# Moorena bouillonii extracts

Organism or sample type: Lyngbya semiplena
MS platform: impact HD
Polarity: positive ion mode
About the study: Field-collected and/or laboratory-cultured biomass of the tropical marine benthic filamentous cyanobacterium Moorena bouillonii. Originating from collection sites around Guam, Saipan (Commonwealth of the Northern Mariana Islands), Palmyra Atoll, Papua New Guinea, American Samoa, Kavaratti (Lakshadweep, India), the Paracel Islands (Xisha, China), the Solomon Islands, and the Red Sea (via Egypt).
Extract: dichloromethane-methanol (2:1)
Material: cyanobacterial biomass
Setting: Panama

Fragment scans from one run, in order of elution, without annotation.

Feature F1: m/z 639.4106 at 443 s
639.409 / 10000; 411.195 / 685;
160.986 / 634; 283.250 / 558;
255.219 / 364; 637.502 / 340;
311.282 / 304; 389.210 / 278;
636.615 / 253; 636.472 / 226;
637.611 / 224; 637.564 / 188;
412.198 / 161; 637.408 / 157;
363.228 / 152; 284.254 / 118;
359.210 / 103; 312.285 / 99;
371.155 / 99; 162.984 / 96;
413.271 / 94; 237.062 / 93

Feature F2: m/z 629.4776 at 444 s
629.476 / 10000; 374.259 / 3677;
375.263 / 939; 269.234 / 724;
116.043 / 701; 627.493 / 540;
167.052 / 352; 626.486 / 294;
377.262 / 208; 626.388 / 200;
626.629 / 186; 98.030 / 183;
373.229 / 182; 149.040 / 168;
627.629 / 160; 627.574 / 149

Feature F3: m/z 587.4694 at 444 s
269.234 / 10000; 167.052 / 6509;
270.238 / 2598; 585.450 / 2379;
149.041 / 2249; 584.612 / 2064;
587.462 / 1633; 168.055 / 1000;
377.263 / 995; 585.612 / 847;
279.143 / 777; 169.050 / 418

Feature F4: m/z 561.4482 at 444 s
561.447 / 10000; 333.231 / 4138;
305.198 / 1606; 559.435 / 1305;
558.580 / 994; 334.237 / 712;
559.586 / 517; 281.161 / 379;
306.201 / 350; 558.448 / 300;
558.529 / 288; 105.042 / 251;
319.215 / 202; 558.393 / 197;
93.040 / 191; 559.124 / 166

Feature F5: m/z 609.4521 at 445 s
341.202 / 10000; 609.453 / 8511;
342.206 / 2104; 340.196 / 1917;
291.220 / 668; 343.201 / 558;
606.590 / 483

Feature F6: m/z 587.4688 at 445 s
269.234 / 10000; 167.052 / 7334;
585.446 / 3425; 149.040 / 2131;
584.610 / 1951; 270.238 / 1924;
585.611 / 1283; 377.263 / 934;
90.990 / 442; 168.056 / 428;
169.050 / 428; 361.231 / 402;
279.143 / 401

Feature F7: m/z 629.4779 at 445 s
629.476 / 10000; 374.260 / 3884;
375.261 / 826; 116.044 / 726;
269.234 / 609; 167.053 / 421;
149.042 / 301; 627.489 / 282;
355.065 / 216; 626.580 / 199;
627.540 / 190; 377.263 / 185;
376.263 / 164; 277.206 / 157

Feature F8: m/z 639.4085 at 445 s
639.409 / 10000; 411.194 / 744;
283.252 / 684; 160.987 / 561;
637.482 / 253; 636.585 / 245;
412.199 / 233; 255.220 / 212;
636.643 / 208; 389.212 / 194;
637.605 / 181; 311.277 / 178;
637.424 / 172; 161.989 / 156;
363.226 / 147; 636.471 / 132;
637.572 / 123; 284.254 / 111;
637.355 / 103; 636.354 / 99;
365.221 / 98; 371.155 / 98

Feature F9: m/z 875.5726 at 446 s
432.223 / 10000; 875.573 / 9453;
433.228 / 3013; 857.563 / 2761;
858.565 / 1733; 414.213 / 726;
859.570 / 605; 815.548 / 594;
434.229 / 553; 872.581 / 526;
593.273 / 499; 832.547 / 417;
415.217 / 402

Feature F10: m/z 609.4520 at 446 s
341.203 / 10000; 609.451 / 7495;
342.206 / 2256; 340.193 / 1467;
606.590 / 1034; 291.219 / 693;
343.200 / 634; 607.588 / 469;
607.451 / 435

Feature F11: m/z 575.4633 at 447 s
575.463 / 10000; 347.247 / 6440;
573.448 / 3420; 348.250 / 1973;
345.231 / 1459; 572.605 / 640;
346.235 / 401; 573.615 / 388;
572.513 / 283; 317.199 / 270

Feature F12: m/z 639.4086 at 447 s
639.409 / 10000; 283.251 / 801;
411.194 / 630; 637.509 / 491;
311.285 / 404; 160.987 / 348;
636.568 / 344; 255.221 / 315;
637.446 / 312; 636.616 / 311;
636.509 / 277; 637.363 / 223;
363.221 / 207; 365.228 / 206;
412.193 / 199; 105.041 / 182;
371.165 / 177; 636.404 / 146;
123.016 / 141; 636.344 / 129;
109.072 / 128; 162.110 / 114

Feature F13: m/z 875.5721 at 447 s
432.223 / 10000; 875.571 / 9258;
433.228 / 2764; 857.562 / 2367;
858.566 / 1613; 414.210 / 1165;
872.582 / 670; 873.584 / 577;
434.230 / 552; 832.557 / 552;
815.559 / 547; 594.277 / 486;
593.276 / 484; 859.569 / 457;
833.558 / 418; 415.207 / 414

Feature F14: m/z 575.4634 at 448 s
575.463 / 10000; 347.247 / 6289;
573.447 / 2064; 348.251 / 1353;
345.231 / 1087; 572.602 / 351;
349.254 / 345; 346.233 / 307

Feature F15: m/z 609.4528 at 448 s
341.203 / 10000; 609.452 / 8394;
340.196 / 2024; 342.206 / 1907;
606.591 / 1604; 607.590 / 890;
291.216 / 855; 607.459 / 578;
343.203 / 558

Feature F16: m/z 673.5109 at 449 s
673.512 / 10000; 445.300 / 1604;
670.651 / 665; 417.266 / 605;
671.650 / 550; 446.303 / 546;
671.523 / 383; 671.581 / 348;
671.382 / 298; 670.559 / 202;
447.313 / 186; 585.560 / 156;
670.508 / 147; 418.268 / 128;
670.460 / 100; 187.093 / 99;
390.254 / 97; 586.556 / 88;
346.266 / 88; 235.055 / 79;
652.558 / 75; 105.042 / 74

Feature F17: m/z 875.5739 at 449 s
432.222 / 10000; 875.571 / 9717;
433.229 / 3042; 857.559 / 2510;
858.569 / 1455; 414.212 / 1449;
872.574 / 866; 593.271 / 736;
594.273 / 713; 859.565 / 667;
832.547 / 587; 873.574 / 567;
815.551 / 496; 609.306 / 459;
833.558 / 439; 434.230 / 430

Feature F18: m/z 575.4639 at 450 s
575.463 / 10000; 347.247 / 6533;
348.251 / 1670; 573.447 / 1438;
345.232 / 978

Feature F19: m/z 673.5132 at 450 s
673.513 / 10000; 445.299 / 1788;
670.652 / 1185; 446.304 / 617;
671.652 / 524; 417.265 / 522;
671.510 / 405; 671.563 / 380;
671.381 / 338; 585.557 / 270;
670.566 / 258; 187.087 / 186;
418.269 / 163; 447.317 / 156;
283.257 / 128; 105.038 / 88;
374.258 / 88; 586.568 / 81;
122.070 / 72

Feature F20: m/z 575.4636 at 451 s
575.464 / 10000; 347.247 / 6426;
573.448 / 1888; 348.251 / 1449;
345.231 / 1180; 319.214 / 292;
346.234 / 258

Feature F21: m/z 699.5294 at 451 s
699.530 / 10000; 311.284 / 2346;
417.267 / 1416; 471.316 / 652;
697.508 / 640; 696.650 / 626;
697.655 / 580; 312.287 / 500;
445.299 / 390; 697.600 / 311;
472.319 / 289; 613.591 / 271;
696.519 / 257; 418.272 / 241;
419.278 / 178; 374.254 / 157;
355.060 / 154; 446.307 / 140;
116.042 / 133; 639.412 / 117;
105.041 / 109; 221.098 / 104

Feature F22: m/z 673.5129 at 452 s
673.513 / 10000; 445.299 / 1986;
670.648 / 1377; 671.653 / 787;
671.387 / 656; 446.303 / 594;
417.265 / 535; 671.523 / 508;
670.580 / 448; 447.318 / 366;
585.566 / 310; 671.592 / 301;
670.522 / 298; 670.419 / 245;
418.277 / 235; 187.087 / 188;
122.069 / 139; 652.566 / 134;
283.251 / 118; 374.269 / 118;
105.041 / 104; 255.108 / 104

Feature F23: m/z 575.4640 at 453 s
575.463 / 10000; 347.247 / 6685;
573.448 / 1621; 348.250 / 1577;
345.232 / 1010; 319.215 / 421

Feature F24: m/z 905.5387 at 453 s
627.237 / 10000; 905.539 / 7959;
567.215 / 5186; 628.237 / 4453;
629.235 / 3394; 626.228 / 3230;
569.212 / 1917; 568.218 / 1682;
630.238 / 1248; 570.217 / 501

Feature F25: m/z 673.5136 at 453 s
673.514 / 10000; 445.299 / 2041;
671.384 / 1381; 670.648 / 1202;
671.652 / 776; 671.528 / 671;
671.598 / 511; 446.305 / 481;
670.581 / 434; 417.266 / 432;
670.524 / 427; 585.568 / 296;
586.566 / 266; 447.319 / 253;
418.271 / 215; 187.087 / 210;
443.317 / 198; 395.284 / 176;
195.083 / 156; 124.060 / 149;
181.062 / 134; 293.202 / 131

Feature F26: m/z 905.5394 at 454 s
627.237 / 10000; 905.538 / 7246;
567.215 / 5420; 628.238 / 4758;
629.236 / 3787; 626.229 / 3706;
568.218 / 2041; 569.213 / 1829;
630.238 / 1130; 570.215 / 685

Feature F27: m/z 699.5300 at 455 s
699.529 / 10000; 311.285 / 2468;
697.563 / 1074; 696.662 / 1006;
471.314 / 920; 445.301 / 724;
312.287 / 714; 697.649 / 654;
417.268 / 612; 613.590 / 376;
696.562 / 317; 418.265 / 295;
472.321 / 243; 446.300 / 223;
187.091 / 218; 697.446 / 171;
696.469 / 168; 374.256 / 149;
639.415 / 147; 614.591 / 144;
323.138 / 125; 389.278 / 125

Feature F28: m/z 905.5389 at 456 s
627.237 / 10000; 905.537 / 6675;
567.216 / 4744; 628.237 / 4429;
629.236 / 3521; 626.230 / 3296;
569.213 / 1835; 568.218 / 1804;
630.239 / 1056; 570.214 / 548

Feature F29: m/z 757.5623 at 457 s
757.560 / 10000; 755.569 / 560;
754.597 / 412; 755.680 / 348;
691.542 / 340; 754.661 / 331;
355.061 / 318; 754.558 / 295;
179.048 / 220; 755.746 / 208;
299.055 / 177; 755.359 / 161;
527.333 / 151; 755.484 / 151;
429.091 / 144; 193.067 / 135;
754.495 / 131; 100.085 / 126;
459.321 / 126; 280.117 / 123;
105.043 / 120; 177.066 / 118

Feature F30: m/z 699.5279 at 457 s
699.525 / 10000; 311.284 / 4995;
697.560 / 1780; 696.657 / 1726;
445.297 / 1625; 312.287 / 1484;
697.643 / 1306; 696.591 / 901;
446.300 / 518; 696.505 / 467;
639.413 / 384; 417.261 / 375;
697.333 / 366; 471.318 / 360;
123.018 / 312; 221.097 / 312;
207.082 / 303; 374.261 / 298;
613.584 / 289; 223.043 / 271;
696.420 / 259; 299.052 / 256

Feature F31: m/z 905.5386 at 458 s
627.237 / 10000; 905.538 / 6709;
567.214 / 4844; 628.238 / 4026;
629.236 / 3604; 626.229 / 3052;
568.217 / 2042; 569.214 / 1902;
630.239 / 1082; 570.215 / 560

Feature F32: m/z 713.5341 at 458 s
713.535 / 10000; 711.552 / 605;
710.678 / 417; 711.655 / 318;
711.431 / 216; 710.515 / 199;
710.752 / 184; 311.281 / 178;
433.297 / 156; 355.053 / 154;
237.056 / 148; 710.593 / 148;
627.604 / 145; 431.292 / 139;
711.754 / 137; 123.018 / 136;
225.045 / 134; 461.280 / 131;
197.060 / 130; 323.134 / 127;
330.238 / 120; 655.599 / 120

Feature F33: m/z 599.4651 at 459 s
599.466 / 10000; 321.158 / 4812;
343.214 / 2202; 371.248 / 1120;
597.618 / 1016; 344.222 / 1005;
322.159 / 955; 597.482 / 897;
596.607 / 778; 347.246 / 746;
348.243 / 654; 597.306 / 593;
123.017 / 585; 597.388 / 581;
362.261 / 458; 345.230 / 435;
596.392 / 435; 501.392 / 404;
235.082 / 358; 323.174 / 346;
596.321 / 343; 209.058 / 331

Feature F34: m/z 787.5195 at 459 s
787.520 / 10000; 785.553 / 417;
283.252 / 335; 785.695 / 191;
560.398 / 190; 784.571 / 169;
784.754 / 162; 567.293 / 152;
563.456 / 150; 137.033 / 135;
307.138 / 126; 718.547 / 121;
165.070 / 118

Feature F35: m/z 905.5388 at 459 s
627.237 / 10000; 905.539 / 6655;
567.214 / 5220; 628.237 / 4585;
629.236 / 3806; 626.230 / 3418;
569.215 / 1941; 568.218 / 1736;
630.238 / 964; 570.217 / 522

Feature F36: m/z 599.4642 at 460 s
599.463 / 10000; 343.215 / 3062;
321.157 / 2959; 371.249 / 1559;
597.472 / 1174; 345.232 / 997;
596.609 / 823; 344.220 / 732;
362.259 / 677; 597.617 / 558;
561.397 / 538; 597.365 / 493;
596.333 / 490; 322.164 / 476;
597.319 / 466; 195.080 / 459;
319.219 / 381; 346.236 / 374;
373.261 / 364; 181.066 / 337;
372.248 / 334; 596.483 / 316

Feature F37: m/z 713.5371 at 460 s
713.536 / 10000; 710.673 / 475;
710.524 / 355; 711.531 / 352;
711.680 / 327; 710.566 / 318;
711.431 / 206; 483.312 / 199;
105.043 / 162; 710.730 / 157;
461.292 / 156; 627.452 / 156;
423.315 / 144; 340.194 / 138;
311.281 / 136; 209.059 / 126;
433.257 / 125; 671.375 / 122;
433.310 / 120; 341.201 / 115;
655.602 / 114; 565.238 / 109

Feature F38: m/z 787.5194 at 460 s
787.516 / 10000; 785.560 / 693;
283.254 / 491; 784.611 / 437;
784.707 / 328; 784.756 / 259;
783.714 / 200; 785.724 / 200;
369.198 / 195; 95.054 / 179;
629.112 / 179

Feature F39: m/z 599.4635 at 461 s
599.464 / 10000; 343.216 / 3347;
345.230 / 1545; 321.158 / 1442;
596.608 / 977; 344.218 / 939;
597.487 / 729; 371.252 / 653;
235.080 / 517; 596.383 / 482;
501.386 / 435; 372.248 / 414;
597.609 / 414; 274.140 / 375;
348.242 / 327; 597.440 / 324;
373.254 / 307; 347.248 / 299;
596.494 / 296; 597.300 / 294;
181.063 / 291; 123.016 / 286

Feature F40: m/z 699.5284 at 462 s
699.529 / 10000; 311.283 / 3096;
445.300 / 2374; 697.655 / 924;
312.285 / 916; 696.657 / 818;
697.614 / 585; 446.303 / 538;
697.559 / 527; 696.594 / 279;
613.591 / 263; 696.543 / 253;
374.263 / 217; 237.094 / 172;
667.448 / 172; 697.432 / 162;
283.251 / 159; 400.288 / 159;
105.040 / 157; 185.073 / 153;
614.598 / 146; 355.058 / 137

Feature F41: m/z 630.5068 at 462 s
374.259 / 10000; 375.262 / 2324;
116.044 / 1582; 630.508 / 1190;
98.031 / 646; 627.494 / 612

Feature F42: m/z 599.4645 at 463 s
599.464 / 10000; 343.215 / 4102;
345.232 / 1558; 597.485 / 1011;
596.612 / 934; 235.080 / 779;
344.220 / 707; 596.489 / 591;
371.252 / 570; 597.617 / 536;
501.391 / 496; 596.380 / 475;
105.040 / 440; 123.016 / 403;
347.243 / 366; 274.140 / 343;
319.209 / 324; 597.389 / 322;
275.150 / 274; 181.066 / 271;
597.288 / 202; 116.028 / 195

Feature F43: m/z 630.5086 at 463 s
374.260 / 10000; 375.262 / 2090;
116.044 / 1403; 630.507 / 1021;
627.495 / 607; 98.031 / 469

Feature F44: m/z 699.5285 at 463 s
699.529 / 10000; 311.284 / 4253;
445.301 / 3481; 312.289 / 1501;
697.626 / 1287; 696.654 / 1284;
697.550 / 942; 696.594 / 920;
446.307 / 753; 374.257 / 504;
614.594 / 361; 613.594 / 346;
375.268 / 327; 400.269 / 262;
283.252 / 242; 697.468 / 233;
447.298 / 230; 125.107 / 184;
394.340 / 182; 401.285 / 177

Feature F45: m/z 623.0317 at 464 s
623.031 / 10000; 540.004 / 8526;
477.985 / 2989; 558.015 / 2846;
475.990 / 1829; 393.963 / 1824;
455.984 / 1552; 413.972 / 1511;
415.967 / 1439; 331.945 / 980;
289.933 / 839; 541.008 / 783;
457.981 / 683; 351.953 / 669;
620.607 / 617; 269.923 / 580;
619.598 / 452; 311.937 / 422;
478.988 / 415; 333.939 / 414;
373.960 / 375

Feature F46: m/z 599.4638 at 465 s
599.464 / 10000; 343.216 / 5103;
345.231 / 1927; 597.491 / 1017;
596.492 / 1015; 344.219 / 861;
596.608 / 693; 371.250 / 563;
501.385 / 540; 274.140 / 502;
597.602 / 424; 235.079 / 404;
123.015 / 402; 319.211 / 352;
597.390 / 341; 597.448 / 320;
597.291 / 304; 348.246 / 291;
561.388 / 236; 347.243 / 218

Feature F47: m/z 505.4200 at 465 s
505.420 / 10000; 503.404 / 542;
503.296 / 475; 277.202 / 450;
503.343 / 429; 209.057 / 317;
137.034 / 248; 235.113 / 233;
277.164 / 219; 502.433 / 219;
295.137 / 213; 193.073 / 199

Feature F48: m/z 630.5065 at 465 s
374.259 / 10000; 116.043 / 2240;
375.263 / 2039; 630.508 / 1426;
627.491 / 740

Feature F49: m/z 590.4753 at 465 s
590.475 / 10000; 348.242 / 1664;
333.229 / 1237; 361.262 / 940;
361.233 / 911; 587.624 / 728;
588.493 / 626; 587.505 / 576;
588.563 / 576; 587.457 / 479;
334.234 / 400; 347.248 / 331;
362.266 / 295; 349.249 / 290;
331.217 / 252; 363.244 / 241;
310.206 / 198; 137.031 / 191;
319.219 / 176; 340.275 / 171;
265.096 / 121; 335.236 / 119

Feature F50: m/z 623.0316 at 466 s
623.031 / 10000; 540.004 / 8902;
477.985 / 3769; 558.016 / 2484;
393.964 / 2180; 475.990 / 2160;
455.984 / 1641; 413.971 / 1470;
415.967 / 1154; 331.943 / 982;
541.005 / 939; 351.952 / 818;
620.573 / 610; 291.925 / 588;
269.924 / 547; 457.981 / 540;
353.947 / 512; 333.940 / 501;
619.597 / 501; 395.960 / 485;
373.957 / 406; 290.917 / 404

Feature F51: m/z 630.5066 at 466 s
374.259 / 10000; 375.262 / 2668;
116.043 / 1552; 630.509 / 1171;
627.489 / 1086; 399.279 / 842;
628.500 / 690; 628.608 / 439;
98.031 / 418

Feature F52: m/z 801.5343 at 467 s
801.534 / 10000; 799.580 / 292;
799.531 / 225; 757.508 / 218;
783.521 / 151; 784.531 / 108;
798.604 / 101; 193.064 / 88;
581.308 / 86; 758.509 / 83;
347.255 / 75; 337.150 / 74

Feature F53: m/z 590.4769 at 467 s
590.475 / 10000; 333.230 / 1879;
361.227 / 1313; 587.464 / 1010;
348.245 / 883; 361.263 / 707;
588.551 / 476; 588.596 / 462;
588.470 / 438; 587.610 / 367;
362.266 / 295; 347.247 / 281;
334.233 / 277; 363.246 / 275;
179.052 / 234; 349.243 / 232;
295.140 / 204; 364.248 / 159;
255.221 / 155; 362.198 / 142;
153.029 / 140

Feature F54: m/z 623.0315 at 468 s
540.004 / 10000; 623.031 / 9378;
477.986 / 3792; 558.015 / 2778;
475.990 / 2314; 393.964 / 2051;
455.982 / 1915; 413.971 / 1511;
331.947 / 1264; 415.966 / 1231;
541.006 / 1002; 289.930 / 895;
620.606 / 772; 351.952 / 767;
457.978 / 646; 269.924 / 623;
478.981 / 527; 619.598 / 456;
329.947 / 448; 353.949 / 442;
291.927 / 435; 373.956 / 412

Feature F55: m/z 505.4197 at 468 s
505.420 / 10000; 503.295 / 599;
114.099 / 582; 503.405 / 582;
101.032 / 385; 95.057 / 350;
263.154 / 350; 503.350 / 350;
503.516 / 337; 278.210 / 332;
277.200 / 293; 279.147 / 293

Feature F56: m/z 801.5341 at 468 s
801.535 / 10000; 757.504 / 216;
799.541 / 167; 799.612 / 157;
783.533 / 133; 799.664 / 131;
773.548 / 120; 799.394 / 106;
799.734 / 103; 798.720 / 99;
798.615 / 87; 179.048 / 85;
237.095 / 72; 774.551 / 68;
437.274 / 67; 798.573 / 66;
507.274 / 64; 784.521 / 63

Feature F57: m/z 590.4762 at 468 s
590.476 / 10000; 333.232 / 2285;
348.241 / 1059; 587.467 / 1001;
361.228 / 984; 334.236 / 914;
587.626 / 858; 361.262 / 734;
588.551 / 732; 588.500 / 681;
363.253 / 627; 255.218 / 594;
587.536 / 372; 347.245 / 345;
109.074 / 337; 364.255 / 320;
349.249 / 304; 588.616 / 304;
137.032 / 269; 295.137 / 234;
362.248 / 205; 105.043 / 203

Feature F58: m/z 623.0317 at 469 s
623.031 / 10000; 540.004 / 7917;
477.987 / 2952; 558.013 / 2570;
393.964 / 1981; 475.993 / 1895;
413.973 / 1644; 455.983 / 1559;
415.967 / 1254; 541.007 / 1008;
331.943 / 880; 351.953 / 694;
620.612 / 650; 620.572 / 592;
395.960 / 586; 457.976 / 503;
619.595 / 494; 269.922 / 488;
353.949 / 488; 333.943 / 450;
553.321 / 441; 290.916 / 439

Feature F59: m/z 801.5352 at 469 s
801.534 / 10000; 799.659 / 146;
799.602 / 133; 799.525 / 128;
799.573 / 121; 783.523 / 115;
757.504 / 96; 798.644 / 96;
581.318 / 85; 798.612 / 84;
758.514 / 71; 582.314 / 61;
773.534 / 59; 797.581 / 55;
563.304 / 52

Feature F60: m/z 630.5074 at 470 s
374.259 / 10000; 375.263 / 2466;
116.044 / 1284; 630.507 / 1180

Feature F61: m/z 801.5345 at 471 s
801.534 / 10000; 799.611 / 141;
773.537 / 115; 581.307 / 107;
758.519 / 100; 757.518 / 94;
799.562 / 91; 783.528 / 83;
582.326 / 82; 799.519 / 61;
124.059 / 59; 799.462 / 56;
784.528 / 52

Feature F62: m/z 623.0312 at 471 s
623.033 / 10000; 540.004 / 8191;
477.985 / 2670; 558.016 / 2238;
393.965 / 1701; 475.988 / 1656;
455.986 / 1456; 331.944 / 1165;
415.968 / 1077; 541.005 / 1006;
413.969 / 967; 620.613 / 827;
457.977 / 715; 553.319 / 579;
289.930 / 565; 395.960 / 492;
351.950 / 456; 309.943 / 399;
329.951 / 364

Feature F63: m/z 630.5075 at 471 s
374.260 / 10000; 375.263 / 2277;
630.507 / 1444; 116.043 / 1278;
627.489 / 640; 138.027 / 493
